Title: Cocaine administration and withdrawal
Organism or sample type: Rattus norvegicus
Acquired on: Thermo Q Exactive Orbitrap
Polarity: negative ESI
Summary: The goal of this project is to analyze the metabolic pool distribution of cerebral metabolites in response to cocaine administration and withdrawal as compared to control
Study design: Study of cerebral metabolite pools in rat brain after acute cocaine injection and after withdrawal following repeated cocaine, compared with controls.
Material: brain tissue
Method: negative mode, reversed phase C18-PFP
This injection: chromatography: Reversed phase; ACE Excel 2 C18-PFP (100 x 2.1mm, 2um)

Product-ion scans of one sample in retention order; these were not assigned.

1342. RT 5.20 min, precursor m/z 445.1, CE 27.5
intense (> 30 %)	388.3
moderate (10–30 %)	221.1
faint (≤ 10 %)	313.3 415.3

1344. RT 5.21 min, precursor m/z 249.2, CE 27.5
intense (> 30 %)	205.2
moderate (10–30 %)	231.1
faint (≤ 10 %)	151.1 229.1

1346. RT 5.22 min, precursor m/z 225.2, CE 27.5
intense (> 30 %)	225.2
faint (≤ 10 %)	207.2

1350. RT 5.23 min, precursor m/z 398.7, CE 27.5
intense (> 30 %)	284.9 331.3 354.2 355.3 370.1 371.1
moderate (10–30 %)	257.1 324.2 325.2 327.3 335.3 340.3 342.3 353.3 379.4 380.4 381.5
faint (≤ 10 %)	297.1 337.5 339.3 366.9 369.0

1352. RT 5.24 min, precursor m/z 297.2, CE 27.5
intense (> 30 %)	183.0 184.0 253.1
moderate (10–30 %)	139.1 155.1 254.4 297.1
faint (≤ 10 %)	170.0 185.1 197.5 198.1 225.2 233.1 279.3

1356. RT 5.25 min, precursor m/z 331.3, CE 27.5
intense (> 30 %)	313.4
moderate (10–30 %)	314.3
faint (≤ 10 %)	331.3

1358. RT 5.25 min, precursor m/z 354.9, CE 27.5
intense (> 30 %)	293.3 297.2 311.3 327.2 328.3 336.3 337.3
moderate (10–30 %)	149.0 294.5 309.2 321.0 322.4 323.3 334.2 340.4
faint (≤ 10 %)	172.2 205.2 252.1 338.3 339.2 348.3 350.4

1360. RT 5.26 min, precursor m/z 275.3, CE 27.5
intense (> 30 %)	231.3
moderate (10–30 %)	177.2
faint (≤ 10 %)	257.3

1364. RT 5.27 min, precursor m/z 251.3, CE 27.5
intense (> 30 %)	233.1 234.0
moderate (10–30 %)	251.1
faint (≤ 10 %)	83.0 206.2 231.3

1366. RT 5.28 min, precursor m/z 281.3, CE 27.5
intense (> 30 %)	263.3 281.2
moderate (10–30 %)	245.1
faint (≤ 10 %)	126.8 141.2 196.9 261.3 264.4

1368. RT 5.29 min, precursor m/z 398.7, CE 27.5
intense (> 30 %)	331.2 353.4 354.6 355.4 369.7 370.3 371.4 379.2 381.2
moderate (10–30 %)	210.8 257.3 281.2 311.3 313.2 325.2 326.4 327.2 342.2 363.6 365.4 380.3 381.9

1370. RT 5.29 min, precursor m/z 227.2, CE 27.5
intense (> 30 %)	227.2
faint (≤ 10 %)	209.2
